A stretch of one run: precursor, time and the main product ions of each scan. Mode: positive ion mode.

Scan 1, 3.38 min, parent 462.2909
89.0604,0.53
101.0608,0.14
133.0856,1.00
134.0909,0.12
177.1109,0.22
260.1506,0.18
445.2616,0.20

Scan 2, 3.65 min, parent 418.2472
77.0077,0.19
95.0163,0.19
101.0401,0.05
103.0210,0.12
121.0321,0.21
136.0789,0.06
145.0685,0.56
146.0723,0.08
147.0478,1.00
148.0502,0.10
189.0945,0.32
233.1209,0.05
405.1948,0.10

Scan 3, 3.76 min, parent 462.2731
77.0063,0.15
95.0165,0.16
99.0264,0.02
101.0431,0.04
103.0207,0.08
121.0314,0.17
145.0674,0.36
146.0673,0.03
147.0471,1.00
148.0495,0.10
149.0471,0.04
165.0574,0.07
189.0940,0.17
191.0739,0.10
192.0759,0.02
233.1183,0.02
449.2179,0.08

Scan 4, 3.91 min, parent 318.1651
86.0980,0.36
126.0444,0.14
135.0816,0.19
145.0149,0.26
163.0287,0.31
174.0706,0.16
181.0388,0.27
183.0825,0.15
189.0448,0.23
207.0530,0.55
233.0677,0.30
251.0794,0.51
252.0875,0.16
253.0779,0.24
277.0968,0.32
278.0954,0.16
315.1526,0.15
315.6600,1.00
316.1592,0.28

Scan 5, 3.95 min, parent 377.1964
120.0817,0.18
273.1302,0.20
317.1565,0.27
352.6737,0.23
361.1795,0.48
374.6907,0.36
375.1935,0.27
377.1938,1.00

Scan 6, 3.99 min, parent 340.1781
89.0610,0.47
133.0857,0.52
161.0675,0.23
177.1110,0.33
207.0561,0.33
225.0621,0.21
251.0775,0.58
252.0883,0.30
277.0954,0.30
315.6649,0.36
337.6684,1.00
338.1737,0.34
340.1780,0.77

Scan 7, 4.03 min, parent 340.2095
58.0443,0.18
73.0306,0.29
80.0558,0.14
87.0460,0.18
89.0604,1.00
102.0673,0.23
124.0825,0.26
131.0712,0.06
133.0854,0.47
134.0885,0.06
146.0948,0.07
149.0136,0.05
155.0963,0.05
177.1130,0.23

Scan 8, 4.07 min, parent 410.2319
87.0459,0.21
89.0605,1.00
101.0567,0.19
131.0680,0.07
133.0864,0.99
134.0929,0.08
144.0739,0.07
145.0868,0.19
161.0942,0.05
173.0791,0.06
177.1142,0.27
178.1156,0.07
217.1056,0.10
239.1502,0.09
261.1317,0.16
287.1466,0.06
305.1554,0.39
317.1579,0.25
349.1857,0.48
350.1874,0.10
361.1810,0.39
362.1934,0.09
393.2081,0.65
394.2094,0.06
405.2089,0.56
406.2154,0.10

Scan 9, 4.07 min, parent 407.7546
89.0610,0.80
101.0595,0.16
133.0848,1.00
134.0910,0.16
145.0868,0.21
173.0754,0.11
177.1130,0.35
217.1088,0.09
222.1416,0.09
261.1336,0.19
305.1527,0.23
317.1617,0.11
331.1761,0.11
349.1836,0.38
361.1809,0.34
393.2106,0.36
405.2077,0.62

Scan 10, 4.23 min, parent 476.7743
87.0454,0.07
89.0606,0.69
90.0630,0.08
101.0593,0.11
102.0672,0.08
131.0714,0.06
133.0863,1.00
134.0890,0.08
145.0856,0.16
177.1124,0.31
178.1108,0.04
195.1268,0.04
221.1412,0.06
239.1473,0.05
261.1318,0.08
305.1574,0.20
317.1559,0.07
349.1846,0.31
361.1873,0.14
393.2116,0.39
394.2122,0.08
405.2135,0.20
406.2099,0.06
419.2266,0.06
437.2361,0.42
438.2391,0.11
449.2358,0.26
450.2432,0.11

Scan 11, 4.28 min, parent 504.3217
89.0608,0.60
101.0604,0.11
133.0867,1.00
144.0779,0.10
145.0852,0.11
177.1128,0.31
207.0565,0.05
217.1044,0.08
221.1402,0.07
261.1335,0.08
277.0980,0.05
305.1569,0.17
317.1630,0.08
349.1815,0.17
361.1862,0.14
375.1994,0.05
393.2116,0.32
394.2144,0.06
405.2113,0.18
437.2370,0.43
438.2406,0.08
449.2382,0.29
450.2440,0.05
481.2662,0.41
484.2568,0.16
484.7622,0.06
493.2634,0.27
494.2647,0.05

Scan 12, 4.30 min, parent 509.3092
73.0297,0.02
80.0559,0.03
87.0451,0.10
89.0608,0.75
90.0641,0.04
99.0449,0.02
101.0608,0.13
102.0682,0.06
107.0706,0.02
124.0812,0.05
131.0700,0.04
133.0866,1.00
134.0903,0.07
139.0867,0.02
145.0868,0.20
146.0909,0.03
175.0970,0.03
177.1130,0.26
178.1159,0.03
189.1128,0.03
221.1402,0.03
239.1509,0.02
283.1769,0.03
506.2693,0.03
506.7711,0.03

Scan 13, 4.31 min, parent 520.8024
87.0450,0.07
89.0608,0.69
90.0643,0.05
101.0606,0.11
102.0671,0.04
131.0711,0.04
133.0864,1.00
134.0897,0.09
144.0775,0.04
145.0867,0.17
177.1130,0.36
178.1169,0.04
189.1132,0.04
217.1047,0.05
221.1404,0.06
261.1308,0.09
305.1589,0.14
317.1602,0.05
349.1850,0.22
361.1857,0.08
393.2121,0.31
394.2156,0.05
405.2122,0.11
437.2384,0.37
438.2393,0.08
449.2379,0.20
450.2448,0.04
481.2648,0.34
482.2681,0.09
493.2638,0.27
494.2662,0.06

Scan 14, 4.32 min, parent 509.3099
58.0454,0.02
73.0302,0.03
80.0562,0.04
87.0450,0.12
89.0611,0.91
90.0635,0.05
99.0448,0.02
101.0609,0.15
102.0686,0.07
107.0717,0.03
124.0821,0.05
127.0768,0.03
131.0730,0.04
133.0869,1.00
134.0907,0.09
145.0867,0.21
146.0932,0.03
155.1005,0.04
175.0979,0.03
177.1130,0.25
178.1150,0.02
189.1133,0.03
221.1403,0.03
239.1510,0.03
472.2574,0.03

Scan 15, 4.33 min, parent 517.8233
87.0452,0.04
89.0607,0.69
90.0650,0.04
101.0603,0.16
102.0670,0.03
124.0845,0.04
131.0726,0.08
133.0868,1.00
134.0898,0.09
139.0883,0.04
144.0803,0.03
145.0873,0.17
177.1134,0.29
178.1163,0.03
189.1128,0.03
195.1237,0.03
217.1041,0.06
221.1412,0.08
239.1531,0.04
261.1301,0.05
305.1567,0.11
327.2032,0.03
349.1867,0.17
361.1841,0.04
375.2061,0.04
393.2125,0.25
394.2107,0.03
405.2117,0.09
419.2314,0.04
437.2382,0.27
438.2451,0.04
449.2384,0.12
481.2661,0.27
482.2728,0.05
493.2630,0.14

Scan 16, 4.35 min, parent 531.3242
73.0304,0.03
80.0560,0.03
87.0458,0.09
89.0610,0.72
90.0638,0.04
99.0450,0.03
101.0607,0.11
102.0686,0.07
107.0715,0.02
124.0821,0.05
131.0717,0.05
133.0869,1.00
134.0908,0.08
145.0868,0.18
146.0921,0.03
155.1003,0.03
175.0980,0.04
177.1135,0.28
178.1163,0.03
189.1144,0.03
221.1400,0.03
239.1494,0.02

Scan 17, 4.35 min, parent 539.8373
87.0452,0.07
89.0611,0.67
101.0607,0.09
102.0683,0.04
124.0824,0.03
131.0710,0.05
133.0868,1.00
134.0907,0.07
144.0783,0.04
145.0868,0.15
146.0921,0.03
175.0986,0.03
177.1136,0.36
178.1173,0.03
189.1142,0.03
217.1061,0.03
221.1399,0.08
239.1505,0.04
261.1335,0.05
283.1761,0.03
305.1590,0.08
327.2048,0.03
349.1843,0.13
361.1844,0.04
393.2126,0.19
405.2130,0.06
437.2395,0.23
438.2430,0.04
449.2391,0.11
481.2663,0.26
482.2678,0.05
493.2662,0.16
525.2933,0.20
526.2963,0.04
537.2914,0.14
538.2985,0.04

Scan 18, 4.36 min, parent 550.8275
87.0459,0.07
89.0612,0.65
101.0607,0.08
133.0869,1.00
134.0902,0.08
144.0776,0.09
145.0871,0.14
177.1137,0.40
221.1386,0.08
261.1315,0.09
305.1598,0.14
349.1868,0.23
361.1866,0.08
393.2131,0.32
405.2123,0.15
437.2397,0.39
438.2446,0.07
449.2400,0.19
481.2657,0.45
482.2682,0.09
493.2653,0.24
494.2711,0.07
525.2927,0.32
526.2944,0.08
528.2847,0.11
537.2928,0.25
538.2986,0.07

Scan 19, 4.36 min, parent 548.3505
87.0454,0.08
89.0612,0.66
101.0610,0.09
131.0714,0.06
133.0869,1.00
134.0901,0.06
144.0782,0.11
145.0869,0.12
166.0916,0.05
175.0985,0.04
177.1133,0.44
217.1073,0.05
221.1417,0.08
239.1497,0.05
261.1322,0.09
305.1599,0.15
317.1597,0.05
349.1853,0.19
361.1865,0.08
393.2131,0.30
405.2128,0.12
437.2400,0.38
438.2410,0.07
449.2393,0.16
481.2657,0.38
482.2711,0.06
493.2660,0.23
494.2682,0.05
525.2920,0.26
526.2964,0.05
528.2839,0.11
528.7845,0.06
537.2919,0.24

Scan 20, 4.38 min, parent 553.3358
80.0561,0.03
87.0455,0.09
89.0611,0.59
90.0641,0.03
101.0606,0.09
102.0685,0.06
124.0818,0.05
131.0716,0.05
133.0871,1.00
134.0906,0.06
145.0870,0.17
146.0934,0.02
155.1001,0.02
175.0979,0.04
177.1137,0.34
178.1172,0.03
189.1144,0.03
221.1414,0.04
239.1510,0.03
283.1769,0.03
327.2028,0.02
525.2933,0.02
550.2982,0.05
550.7962,0.03
551.2984,0.02

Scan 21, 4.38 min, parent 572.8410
87.0459,0.07
89.0613,0.54
101.0612,0.07
133.0871,1.00
134.0904,0.08
144.0780,0.11
145.0868,0.12
166.0916,0.06
177.1136,0.41
221.1406,0.08
261.1331,0.07
305.1596,0.14
349.1870,0.18
361.1861,0.06
393.2137,0.27
405.2135,0.12
437.2399,0.37
438.2434,0.08
449.2403,0.15
481.2664,0.39
482.2716,0.09
493.2666,0.21
525.2935,0.31
526.2954,0.08
537.2941,0.23
538.2983,0.06
550.2979,0.07
569.3194,0.20
570.3233,0.06

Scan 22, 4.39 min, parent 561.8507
87.0452,0.07
89.0611,0.56
101.0610,0.08
102.0683,0.05
124.0819,0.03
131.0717,0.05
133.0870,1.00
134.0904,0.08
144.0783,0.04
145.0876,0.13
175.0979,0.04
177.1138,0.39
178.1181,0.04
189.1140,0.03
217.1069,0.03
221.1408,0.07
239.1513,0.04
261.1319,0.04
283.1771,0.04
305.1593,0.06
327.2039,0.03
349.1867,0.10
361.1865,0.03
371.2330,0.03
393.2128,0.14
405.2111,0.06
437.2399,0.20
438.2445,0.03
449.2391,0.08
481.2661,0.22
482.2684,0.04
493.2663,0.12
525.2933,0.18
526.2979,0.04
537.2938,0.13
538.2949,0.03

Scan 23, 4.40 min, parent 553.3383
73.0298,0.03
80.0565,0.03
87.0460,0.10
89.0613,0.71
90.0643,0.05
99.0452,0.03
101.0610,0.13
102.0686,0.08
107.0718,0.03
124.0816,0.06
131.0710,0.05
133.0874,1.00
134.0904,0.08
139.0873,0.03
145.0868,0.16
146.0935,0.03
155.1010,0.02
175.0977,0.03
177.1140,0.28
178.1181,0.02
221.1413,0.05

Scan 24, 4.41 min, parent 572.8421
87.0453,0.06
89.0611,0.52
101.0612,0.09
102.0677,0.04
131.0724,0.05
133.0872,1.00
134.0908,0.06
144.0781,0.08
145.0872,0.10
166.0918,0.05
175.0977,0.04
177.1136,0.34
189.1131,0.05
221.1393,0.09
261.1328,0.05
305.1602,0.07
349.1867,0.12
361.1874,0.04
393.2134,0.16
405.2139,0.07
437.2396,0.23
438.2448,0.05
449.2390,0.09
481.2668,0.24
482.2702,0.06
493.2679,0.12
494.2695,0.04
525.2926,0.23
526.2985,0.04
537.2958,0.13
538.3023,0.04
550.2963,0.04
569.3207,0.13

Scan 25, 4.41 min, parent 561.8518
87.0451,0.12
89.0613,0.65
90.0637,0.04
99.0455,0.03
101.0612,0.08
102.0682,0.05
124.0814,0.05
131.0706,0.05
133.0873,1.00
134.0905,0.08
144.0785,0.06
145.0875,0.14
175.0972,0.05
177.1139,0.34
178.1178,0.06
221.1401,0.06
239.1507,0.04
261.1318,0.03
283.1766,0.04
305.1600,0.06
317.1646,0.03
349.1844,0.08
361.1878,0.04
393.2148,0.11
394.2180,0.03
405.2128,0.05
437.2405,0.18
438.2432,0.03
449.2408,0.06
481.2658,0.21
482.2682,0.03
493.2692,0.10
525.2934,0.13
526.2981,0.04
537.2953,0.11
538.2989,0.03

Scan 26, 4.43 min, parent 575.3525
73.0301,0.02
80.0564,0.04
87.0458,0.10
89.0613,0.69
90.0647,0.03
101.0609,0.11
102.0693,0.06
107.0712,0.02
124.0826,0.06
131.0718,0.05
133.0874,1.00
134.0912,0.07
145.0870,0.14
146.0932,0.03
155.1014,0.03
175.0972,0.03
177.1142,0.29
178.1182,0.03
189.1154,0.02
221.1409,0.04
239.1513,0.02
572.3127,0.03

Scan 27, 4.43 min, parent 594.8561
87.0457,0.05
89.0614,0.53
101.0613,0.06
133.0875,1.00
134.0904,0.08
144.0786,0.11
145.0875,0.11
166.0928,0.07
177.1141,0.39
221.1417,0.07
261.1342,0.06
305.1606,0.11
349.1878,0.14
393.2146,0.21
405.2134,0.08
437.2410,0.27
438.2448,0.06
449.2410,0.10
481.2684,0.33
482.2726,0.07
493.2671,0.15
525.2946,0.31
526.2983,0.08
537.2948,0.18
538.2988,0.05
569.3204,0.21
570.3248,0.07
572.3132,0.05
581.3204,0.17
582.3240,0.06

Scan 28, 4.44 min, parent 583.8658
87.0462,0.09
89.0615,0.57
90.0650,0.03
101.0613,0.09
102.0691,0.05
124.0817,0.05
131.0711,0.03
133.0874,1.00
134.0908,0.07
144.0795,0.06
145.0879,0.15
155.1016,0.04
175.0975,0.05
177.1139,0.37
178.1161,0.03
189.1159,0.04
221.1411,0.07
239.1515,0.05
261.1348,0.03
283.1775,0.04
305.1612,0.06
327.2044,0.03
349.1871,0.08
393.2139,0.12
405.2159,0.04
437.2410,0.15
449.2412,0.07
481.2690,0.18
482.2718,0.03
493.2674,0.09
525.2956,0.17
526.3008,0.04
537.2941,0.11
569.3215,0.15
570.3269,0.03
581.3209,0.11

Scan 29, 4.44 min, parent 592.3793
87.0455,0.06
89.0615,0.55
101.0610,0.08
131.0722,0.05
133.0874,1.00
134.0905,0.05
144.0777,0.08
145.0871,0.12
166.0916,0.06
175.0995,0.05
177.1143,0.43
221.1412,0.10
261.1337,0.06
283.1787,0.04
305.1594,0.08
349.1873,0.16
361.1857,0.04
393.2153,0.16
405.2169,0.07
437.2410,0.25
438.2468,0.05
449.2407,0.11
481.2674,0.27
482.2717,0.06
493.2681,0.14
525.2944,0.30
526.2971,0.05
537.2941,0.17
569.3226,0.20
570.3248,0.06
572.3147,0.04
581.3221,0.17
582.3262,0.05

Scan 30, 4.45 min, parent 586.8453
87.0452,0.06
89.0614,0.59
90.0650,0.03
101.0612,0.11
102.0696,0.05
124.0828,0.05
131.0720,0.05
133.0873,1.00
134.0912,0.07
144.0779,0.05
145.0879,0.12
155.1004,0.04
175.0983,0.07
177.1144,0.39
221.1412,0.08
239.1526,0.05
283.1787,0.03
305.1612,0.06
349.1869,0.10
361.1889,0.04
393.2144,0.11
405.2148,0.07
437.2400,0.18
438.2441,0.04
449.2399,0.05
481.2668,0.19
482.2706,0.04
493.2679,0.08
525.2955,0.23
526.2988,0.07
537.2956,0.10
538.2960,0.04
558.0208,0.03
569.3192,0.16
570.3234,0.05
581.3180,0.10

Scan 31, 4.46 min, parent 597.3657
87.0459,0.08
89.0615,0.60
90.0648,0.03
101.0612,0.09
102.0684,0.06
117.0921,0.02
124.0826,0.05
127.0776,0.02
131.0724,0.05
133.0877,1.00
134.0912,0.07
145.0875,0.14
146.0934,0.03
155.1018,0.04
175.0988,0.05
177.1143,0.31
178.1181,0.03
189.1149,0.03
195.1246,0.02
221.1407,0.05
239.1512,0.02
283.1774,0.02
437.2419,0.03
481.2692,0.03
525.2906,0.03
569.3250,0.03
594.3265,0.08
594.8265,0.04

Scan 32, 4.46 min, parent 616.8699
87.0462,0.06
89.0614,0.50
101.0616,0.07
131.0721,0.06
133.0874,1.00
134.0917,0.08
144.0787,0.11
145.0870,0.11
166.0921,0.07
177.1144,0.40
221.1409,0.10
261.1339,0.05
305.1611,0.08
349.1889,0.14
393.2146,0.19
405.2142,0.08
437.2419,0.25
438.2447,0.06
449.2422,0.10
481.2680,0.30
482.2707,0.07
493.2685,0.12
525.2952,0.31
526.2983,0.08
537.2952,0.15
540.0125,0.12
569.3224,0.20
570.3254,0.06
581.3215,0.18
613.3491,0.14

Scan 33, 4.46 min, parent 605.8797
87.0457,0.07
89.0614,0.55
101.0610,0.07
102.0695,0.03
124.0810,0.04
131.0722,0.06
133.0876,1.00
134.0915,0.06
144.0793,0.05
145.0874,0.12
155.1015,0.04
166.0925,0.04
175.0987,0.05
177.1144,0.39
178.1175,0.03
189.1148,0.03
221.1410,0.08
239.1522,0.04
261.1347,0.03
283.1789,0.04
305.1612,0.04
327.2049,0.04
349.1868,0.06
393.2146,0.11
405.2134,0.04
437.2417,0.12
449.2407,0.05
481.2689,0.17
482.2692,0.03
493.2685,0.07
525.2950,0.16
526.3000,0.03
537.2949,0.08
569.3224,0.12
570.3228,0.03
581.3226,0.08

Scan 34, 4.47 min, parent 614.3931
87.0458,0.06
89.0616,0.51
101.0612,0.07
131.0722,0.05
133.0876,1.00
134.0914,0.07
144.0790,0.12
145.0878,0.11
166.0925,0.04
175.0987,0.04
177.1146,0.42
188.1053,0.04
221.1407,0.09
261.1339,0.04
283.1787,0.04
305.1604,0.07
327.2053,0.04
349.1883,0.10
393.2143,0.15
405.2156,0.06
437.2408,0.21
438.2460,0.03
449.2420,0.09
481.2690,0.27
482.2727,0.06
493.2685,0.11
525.2957,0.26
526.2979,0.05
537.2958,0.13
569.3217,0.22
570.3234,0.05
581.3226,0.14

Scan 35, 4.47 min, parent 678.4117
87.0463,0.05
89.0618,0.42
90.0632,0.04
99.0450,0.02
101.0625,0.12
102.0694,0.04
107.0727,0.03
127.0777,0.04
131.0731,0.03
133.0879,1.00
134.0919,0.07
145.0877,0.12
146.0923,0.02
155.1007,0.03
157.0915,0.03
175.0991,0.05
177.1146,0.29
178.1162,0.03
189.1119,0.03
219.1274,0.02
221.1381,0.06
239.1506,0.03
283.1773,0.04
327.2094,0.04
371.2316,0.03
415.2575,0.02
459.2867,0.02
619.3400,0.04
675.3678,0.03
675.8759,0.03

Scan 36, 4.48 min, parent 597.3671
80.0574,0.03
87.0459,0.08
89.0616,0.56
99.0458,0.03
101.0623,0.09
102.0687,0.07
107.0715,0.02
117.0936,0.03
124.0819,0.04
131.0724,0.05
133.0882,1.00
134.0907,0.05
145.0883,0.12
146.0953,0.03
155.1029,0.05
175.1000,0.04
177.1147,0.27
178.1178,0.03
189.1150,0.02
221.1402,0.03
239.1517,0.02

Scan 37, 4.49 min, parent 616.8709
87.0458,0.07
89.0618,0.53
90.0650,0.03
101.0614,0.07
102.0692,0.05
124.0817,0.05
131.0716,0.05
133.0877,1.00
134.0915,0.06
144.0801,0.04
145.0876,0.12
155.1024,0.03
175.0981,0.05
177.1147,0.36
178.1169,0.04
189.1147,0.03
221.1407,0.06
239.1523,0.03
283.1789,0.03
305.1614,0.03
327.2092,0.03
393.2146,0.04
393.9742,0.03
437.2428,0.06
455.9917,0.03
476.0002,0.03
477.9962,0.05
481.2682,0.07
493.2675,0.03
525.2949,0.07
537.2957,0.04
540.0137,0.16
558.0218,0.05
569.3224,0.06
581.3221,0.03
613.3499,0.04

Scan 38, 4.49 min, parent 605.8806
87.0456,0.06
89.0618,0.53
90.0639,0.03
101.0623,0.10
102.0694,0.04
124.0822,0.03
131.0715,0.05
133.0880,1.00
134.0929,0.09
144.0756,0.05
145.0906,0.12
146.0959,0.04
155.1015,0.04
166.0906,0.04
175.0981,0.05
177.1138,0.36
178.1185,0.04
221.1382,0.07
239.1538,0.06
261.1343,0.03
265.1685,0.04
283.1760,0.04
305.1629,0.04
349.1887,0.09
393.2159,0.07
405.2122,0.05
437.2420,0.09
438.2397,0.04
481.2726,0.10
482.2680,0.03
493.2591,0.04
525.2980,0.13
537.2906,0.06
569.3235,0.09
570.3264,0.03
581.3201,0.06

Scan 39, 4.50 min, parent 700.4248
87.0460,0.06
89.0617,0.55
99.0452,0.03
101.0613,0.09
124.0824,0.02
127.0779,0.02
131.0725,0.04
133.0879,1.00
134.0905,0.08
145.0870,0.13
155.1019,0.02
171.1065,0.02
175.0977,0.04
177.1141,0.33
178.1170,0.03
189.1168,0.05
215.1305,0.03
221.1395,0.07
239.1542,0.03
265.1700,0.03
283.1798,0.03
327.2083,0.04
371.2333,0.03
641.3619,0.03
641.8615,0.03
697.3824,0.05
697.8922,0.05

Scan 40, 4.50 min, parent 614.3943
73.0286,0.02
80.0575,0.03
87.0467,0.11
89.0615,0.83
90.0640,0.03
101.0622,0.09
102.0693,0.05
113.0603,0.02
124.0816,0.04
131.0704,0.07
132.0725,0.02
133.0881,1.00
134.0914,0.05
144.0797,0.05
145.0882,0.16
146.0951,0.04
155.1006,0.03
175.0995,0.05
177.1148,0.31
188.1073,0.03
189.1160,0.02
221.1400,0.05
239.1510,0.03
283.1760,0.02
305.1588,0.02
349.1892,0.04
393.2117,0.03
415.2572,0.02
437.2431,0.04
449.2395,0.02
481.2704,0.06
525.2981,0.06
526.3083,0.03
569.3237,0.05
581.3277,0.03
612.3361,0.02

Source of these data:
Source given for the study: food metagenome
Acquired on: maXis
Preparation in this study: Standard ethanol extraction of liquid foods; C18 reversed-phase UHPLC on a Bruker maXis Impact, positive polarity data-dependent MS/MS.
Run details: extract: ethanol; method: C18 RP-UHPLC, positive mode, maXis Impact
Title: GFOP - Food - Plate8 normalLQ
Accession: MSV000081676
